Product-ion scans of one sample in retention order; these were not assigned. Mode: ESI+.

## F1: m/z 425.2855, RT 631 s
112.9169/3,297.3453/4,343.1308/5,357.1458/23,425.2866/100

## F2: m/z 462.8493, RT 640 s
90.9766/100,122.9246/15,131.8961/3,158.9641/65,226.9509/6

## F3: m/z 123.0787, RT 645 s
54.0343/1,81.0447/5,82.0525/100,83.0603/1,95.0604/2,123.0799/5

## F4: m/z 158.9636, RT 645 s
58.0654/1,66.0341/3,66.0416/1,67.0293/1,73.9743/1,90.9766/100,91.0292/3,102.0913/1,105.0446/2,107.0601/2,116.0901/1,117.0447/1,117.0918/1,118.0404/10,119.0476/1,131.0603/1,132.0556/20,135.0546/2,136.0508/3

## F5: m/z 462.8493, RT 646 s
58.0053/4,61.9609/4,80.0927/5,90.9766/100,94.0282/6,122.9243/12,158.9641/48

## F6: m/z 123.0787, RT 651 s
54.0341/1,81.0447/5,82.0525/100,95.0602/2,123.0799/6

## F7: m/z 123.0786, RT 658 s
54.0342/2,81.0447/7,82.0525/100,83.0603/2,95.0603/3,123.0788/5

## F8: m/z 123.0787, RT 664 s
54.0342/1,81.0447/4,82.0525/100,83.0604/1,95.0602/2,123.0800/4

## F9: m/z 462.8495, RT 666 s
90.9767/100,122.9242/20,158.9641/55,271.0896/5

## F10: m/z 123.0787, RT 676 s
54.0342/3,81.0447/7,82.0525/100,83.0603/2,95.0604/3,123.0788/5

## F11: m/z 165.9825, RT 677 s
83.0240/5,83.0603/3,83.9300/2,119.9513/2,122.0713/3,123.0666/3,124.0507/3,124.0741/3,124.0869/23,124.9566/2,142.9669/100,148.0870/3,165.9829/17

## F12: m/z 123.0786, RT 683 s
54.0342/2,81.0446/4,82.0525/100,83.0557/1,83.0604/1,95.0603/1,123.0800/5

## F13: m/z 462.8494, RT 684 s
58.0709/4,59.0352/4,90.9766/100,114.0600/4,122.9239/11,158.9640/62,226.9505/6,293.8431/6

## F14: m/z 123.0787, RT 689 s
54.0342/1,81.0448/5,82.0525/100,83.0601/1,95.0602/2,123.0789/4

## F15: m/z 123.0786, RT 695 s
54.0342/2,81.0447/6,82.0525/100,83.0603/2,95.0604/2,123.0787/5

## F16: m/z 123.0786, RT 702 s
54.0342/2,81.0448/6,82.0525/100,95.0605/3,123.0803/4

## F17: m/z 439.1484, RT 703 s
56.0163/7,77.8883/5,90.9766/11,197.0589/8,207.2352/6,299.1733/8,357.1465/100,371.1617/100

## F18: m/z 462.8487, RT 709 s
51.0091/3,90.9766/100,106.9506/6,122.9246/55,157.1244/3,158.9642/53,174.9384/5,190.9133/3,226.9514/5,230.0065/4

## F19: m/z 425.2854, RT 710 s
143.9666/3,236.0690/3,241.9085/3,320.2336/3,323.8272/3,343.1315/11,357.1469/25,385.1795/5,425.2868/100

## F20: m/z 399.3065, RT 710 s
92.0011/2,101.0887/2,240.2322/2,305.9773/2,357.1474/11,399.3086/100

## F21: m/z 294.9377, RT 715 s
71.0426/2,76.8815/2,80.9482/2,83.9999/2,90.9766/100,113.0709/10,158.9641/34,169.0263/10,184.8886/29,185.0213/9,185.8888/9,213.0144/18,231.0261/10

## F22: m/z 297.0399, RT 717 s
85.0760/4,99.0550/3,113.0708/76,137.0681/1,170.0251/2,171.0214/54,183.9935/2,186.0084/3,187.0163/37,189.0319/29,202.0046/2,204.0187/2,205.0268/8,211.9883/1,212.0477/9,214.0175/2,215.0111/100,228.0196/29,228.0421/3,229.0277/4,229.9995/2,230.0351/4,233.0217/49,246.0293/2,251.0352/3,256.0141/2,256.0375/14,274.0246/13

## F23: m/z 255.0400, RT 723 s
113.0708/5,170.0246/100,186.0194/11,186.0336/2,188.0351/23,190.0236/2,191.0121/5,204.0298/3,209.0540/2,211.0511/6,214.0131/27,232.0247/29,255.0399/4

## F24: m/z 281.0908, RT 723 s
84.9595/20,102.9700/3,171.0437/2,189.0543/3,199.0386/49,217.0492/100,235.0596/9,240.0650/12

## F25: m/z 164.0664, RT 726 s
56.9651/2,82.0137/37,100.0243/100,101.0253/1,105.0335/2,115.0866/35,116.0900/2,118.0348/27,121.9577/6,123.0402/15,123.9545/3,131.0016/10,132.0495/5,140.9723/2,141.0513/6,149.0121/14

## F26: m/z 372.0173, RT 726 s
57.9351/2,101.9502/2,113.0710/4,129.0548/7,147.0650/4,189.0164/7,201.0719/21,216.0289/15,216.9711/4,217.0499/5,232.9281/6,234.0396/100,234.9246/5,235.0221/4,235.0428/5,250.9382/5,252.0501/25,252.9335/2,257.0555/13,275.0019/2,288.9141/2,293.0119/9,302.9974/18,325.8900/2,330.1091/2,330.9899/4,347.9946/2,349.0018/5

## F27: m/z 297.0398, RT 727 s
113.0709/64,170.0246/20,171.0208/13,173.0771/8,183.0612/8,187.0162/9,188.0351/4,189.0318/7,191.0873/5,201.0718/100,204.9330/5,214.0148/15,214.9174/5,214.9738/15,215.0109/27,219.0825/10,224.0878/11,228.0194/45,229.0270/5,230.0354/7,232.0254/13,232.9275/24,232.9843/11,233.0210/13,233.8988/5,250.9385/14,251.0358/4,274.0248/21

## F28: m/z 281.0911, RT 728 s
84.9596/18,102.9701/3,171.0437/2,189.0543/3,199.0387/42,217.0493/100,235.0597/10,240.0651/13

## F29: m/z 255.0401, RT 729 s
113.0709/12,115.0867/1,131.0013/1,149.0122/4,169.0267/1,170.0246/100,171.0219/1,186.0194/20,188.0352/26,190.0242/1,190.0588/2,191.0124/3,204.0300/6,209.0542/3,211.0517/7,212.9763/5,213.0156/1,214.0137/35,217.0499/1,222.0144/2,227.0463/2,230.9877/3,232.0250/31,255.0400/6

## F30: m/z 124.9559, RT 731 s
56.0498/2,59.9612/2,60.9579/43,72.0091/17,72.9936/1,75.0724/1,80.0497/2,81.0143/100,83.0604/15,83.9295/2,84.0444/2,90.0196/87,93.0236/1,96.0444/2,97.0651/2,99.0248/7,101.0250/1,102.0218/5,104.0299/1,107.0605/2,119.0353/2

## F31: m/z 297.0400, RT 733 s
113.0709/100,170.0246/11,171.0214/29,173.0770/7,183.0609/7,186.0076/7,187.0164/19,189.0321/16,191.0876/5,201.0719/99,202.0035/5,214.0164/9,214.9740/31,215.0111/59,219.0824/11,224.0881/10,228.0195/72,229.0272/8,229.9996/5,230.0358/10,232.0262/7,232.9276/7,232.9844/22,233.0213/26,250.9383/5,251.0358/7,256.0367/6,274.0247/31

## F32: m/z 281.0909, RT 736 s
84.9597/18,102.9702/3,171.0439/2,189.0548/3,192.9108/2,199.0388/38,217.0494/100,235.0599/11,240.0654/12

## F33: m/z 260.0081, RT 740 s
56.9482/2,66.0235/2,85.0760/2,113.0709/100,114.0789/23,115.9795/2,126.0820/2,131.0017/2,149.0124/4,155.0128/4,155.9746/11,170.9853/3,173.0002/4,173.0236/10,177.0072/4,188.0246/20,191.0117/10,207.8761/9,225.8858/14,226.8870/3,235.8689/4,256.9074/3

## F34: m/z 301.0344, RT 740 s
113.0709/100,114.0789/29,115.9794/5,130.9664/2,170.9852/4,187.0161/14,188.0242/29,190.0038/4,191.0122/4,202.0034/6,205.0271/5,207.8757/6,208.0148/6,211.0398/3,214.0036/4,215.0114/2,218.9695/3,220.0141/3,225.8863/8,226.8867/2,230.9447/6,235.8708/10,235.8933/2,236.8711/6,240.2321/2,253.8793/1,260.0092/13,260.9546/4

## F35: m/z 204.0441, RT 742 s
106.9920/1,111.9684/6,112.9667/6,113.0709/2,113.9639/7,121.9578/68,125.0026/1,129.9788/1,131.9741/1,133.0074/5,139.9683/9,139.9819/4,144.0819/6,145.0076/32,151.0182/7,151.0516/1,152.0709/1,160.0566/1,162.0310/2,162.9843/4,163.0180/100,181.0286/41,183.1113/5,186.0336/3,192.1160/29,193.1150/5,204.0445/4

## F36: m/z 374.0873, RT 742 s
106.9371/2,110.0155/2,113.0710/100,114.0788/33,115.0869/3,115.9791/3,153.0683/3,170.9852/4,187.0165/66,188.0241/42,190.0038/5,199.8475/3,200.0236/3,202.0030/15,204.0182/3,205.0272/22,208.0142/6,214.0029/10,220.0141/5,228.0426/3,248.0447/10,253.8801/11,260.0090/60,268.0613/3,279.8954/5,284.0932/11,301.0937/3

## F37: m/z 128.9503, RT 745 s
55.0546/1,56.9652/2,58.0654/3,69.0042/1,77.0011/2,84.0107/1,84.0148/9,85.0068/100,86.0063/84,88.0757/22,93.0201/13,94.0120/28,95.0116/15,95.0168/4,96.0248/2,97.0156/11,101.0712/5,108.0229/2,109.0222/2,111.9684/38,112.0996/2,122.0193/13,123.9294/1,128.9509/2

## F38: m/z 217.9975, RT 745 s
56.9654/4,81.0007/4,88.9684/7,113.0711/6,125.9537/5,126.9552/5,128.9507/27,131.0015/33,134.9538/15,135.9263/45,146.9613/14,149.0121/90,151.9383/4,152.9643/22,153.9369/74,166.0293/5,167.0227/21,171.9480/5,172.0281/9,176.0137/6,176.9718/100,177.0068/59,177.0615/15,194.0793/4,194.9823/36,195.0183/25,195.0719/83,217.9990/9

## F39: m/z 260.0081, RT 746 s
85.0759/1,99.0551/1,113.0709/100,114.0789/21,115.9794/4,131.0019/2,149.0124/4,154.9421/1,155.9747/4,170.9852/2,172.9531/2,173.0003/4,173.0239/5,177.0068/8,187.0164/6,188.0238/17,191.0113/4,195.0182/2,202.0028/1,207.8757/3,208.0140/5,214.0047/1,215.0112/1,220.0138/2,225.8866/1,233.0228/1,236.9147/1

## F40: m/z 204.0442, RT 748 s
97.0074/1,111.9678/2,112.9667/2,113.9639/3,121.9577/33,125.0025/2,131.9738/1,133.0075/4,135.0227/1,137.0386/2,139.9683/5,139.9800/3,144.0821/2,145.0075/32,151.0182/8,160.0566/1,162.0309/3,163.0179/100,181.0286/43,186.0341/5,192.1161/9,193.1154/1,204.0447/4

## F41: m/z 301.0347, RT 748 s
113.0709/100,114.0788/28,115.9793/5,130.9666/1,170.9847/4,171.9931/2,187.0163/28,188.0242/28,190.0034/3,191.0122/2,197.8901/2,200.0238/3,202.0029/8,205.0270/10,208.0134/4,211.0406/2,214.0034/4,215.0110/2,220.0135/4,225.8857/1,228.0428/2,230.9435/1,235.8692/4,236.8767/3,250.8938/1,253.8801/3,254.8882/4,260.0091/13

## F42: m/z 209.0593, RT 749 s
84.9596/100,85.9633/2,102.9702/16,117.9594/23,120.9809/4,123.0231/9,125.9537/5,125.9862/33,126.9567/6,126.9719/24,133.0076/4,135.0231/32,135.9700/6,140.9512/8,143.9967/29,144.9673/2,144.9824/10,146.9743/2,153.0337/10,161.0388/4,162.0072/3,167.0125/3,167.9978/2,173.0388/19,184.9697/3,185.9966/2,191.0487/4,209.0598/44

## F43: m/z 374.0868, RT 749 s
113.0709/88,114.0791/25,170.9848/2,187.0164/100,188.0243/38,190.0033/3,200.0239/8,202.0031/13,204.0197/7,205.0268/39,208.0141/8,211.0393/3,214.0030/3,215.0113/3,220.0141/7,222.0296/13,228.0422/8,229.0269/2,248.0438/13,253.8803/25,260.0085/58,268.0612/7,276.8962/4,279.8959/17,284.0921/15,301.0970/3,304.0815/3,306.8834/3

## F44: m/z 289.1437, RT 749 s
91.1124/1,113.0705/2,115.0872/1,121.9664/2,122.1469/1,130.0143/1,149.0121/2,175.0662/10,189.0168/2,193.0762/100,205.9837/2,206.9801/37,216.0927/3,218.9265/7,222.9920/3,223.9946/8,224.9277/20,224.9904/77,225.9143/2,225.9950/2,236.9375/3,248.0061/8,249.0048/2,265.9300/6,289.1455/13

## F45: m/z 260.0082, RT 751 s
56.0499/1,85.0761/1,99.0555/1,113.0710/100,113.9639/1,114.0789/22,115.0862/1,115.9795/4,129.0544/1,131.0017/4,149.0124/7,154.9412/1,155.9751/1,167.0231/2,170.9840/2,172.9525/5,173.0007/5,173.0236/5,177.0071/11,184.9886/1,187.0161/9,188.0242/17,191.0122/5,202.0032/4,205.0275/2,208.0144/7,225.8863/2,236.0163/1

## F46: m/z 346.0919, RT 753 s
52.9933/3,99.0597/3,113.0710/100,115.0864/5,152.0568/4,170.9844/4,173.0009/4,183.9574/3,185.0194/4,188.0239/26,193.0757/24,202.0022/4,208.8832/3,214.0026/14,219.0908/5,223.8716/4,226.8936/6,227.9002/3,231.0551/7,232.0138/84,247.8690/4,250.0247/4,260.9627/4,306.8853/5

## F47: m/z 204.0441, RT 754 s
97.0077/2,106.9922/1,111.9686/2,113.9636/2,121.9578/24,125.0024/2,131.9743/1,133.0076/5,135.0233/1,137.0387/1,139.9680/4,139.9819/4,144.0820/2,145.0076/35,151.0181/9,160.0568/1,162.0311/1,163.0180/100,181.0286/45,186.0341/3,192.1161/6,204.0445/3

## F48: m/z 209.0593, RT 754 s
84.9596/100,85.9630/2,102.9701/16,117.9594/18,120.9807/4,123.0231/11,125.9538/4,125.9862/32,126.9565/6,126.9719/15,126.9887/2,133.0075/4,135.0231/43,135.9700/4,140.9513/6,143.9968/27,144.9668/3,144.9817/5,146.9738/2,153.0337/15,161.0387/5,162.0072/3,164.9843/2,167.0127/3,167.9971/2,173.0388/24,191.0492/5,209.0598/58

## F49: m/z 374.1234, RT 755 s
113.0709/75,114.0788/20,115.9792/3,187.0163/100,188.0241/33,200.0238/4,202.0038/15,204.0175/5,205.0271/29,208.0136/9,214.0029/4,215.0104/2,220.0138/8,222.0293/9,228.0421/4,229.0262/3,233.0212/2,235.8699/2,248.0455/13,253.8806/45,254.8858/4,260.0087/47,268.0612/7,276.8960/7,279.8963/26,284.0915/19,301.0958/3,304.0831/2

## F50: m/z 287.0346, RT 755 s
113.0712/1,115.0864/1,149.0121/3,155.9748/1,204.9824/43,221.9965/4,222.8987/4,222.9930/100,223.9958/1,241.0029/1,246.0089/11

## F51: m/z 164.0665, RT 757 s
56.9651/1,82.0137/20,100.0243/100,101.0250/1,105.0334/5,115.0866/17,118.0349/32,121.9579/7,123.0402/15,123.9547/5,131.0016/3,132.0495/3,140.0296/2,140.9722/2,141.0507/5,145.0075/1,149.0120/8

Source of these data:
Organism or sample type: Mandrillus sphinx
Acquired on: Q Exactive
Study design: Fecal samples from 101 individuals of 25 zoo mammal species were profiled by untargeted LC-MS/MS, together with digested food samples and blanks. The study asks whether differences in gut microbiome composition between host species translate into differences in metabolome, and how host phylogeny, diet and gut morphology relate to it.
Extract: 50% methanol
Material: feces
Method: LC-MS/MS, Q Exactive, DDA
Data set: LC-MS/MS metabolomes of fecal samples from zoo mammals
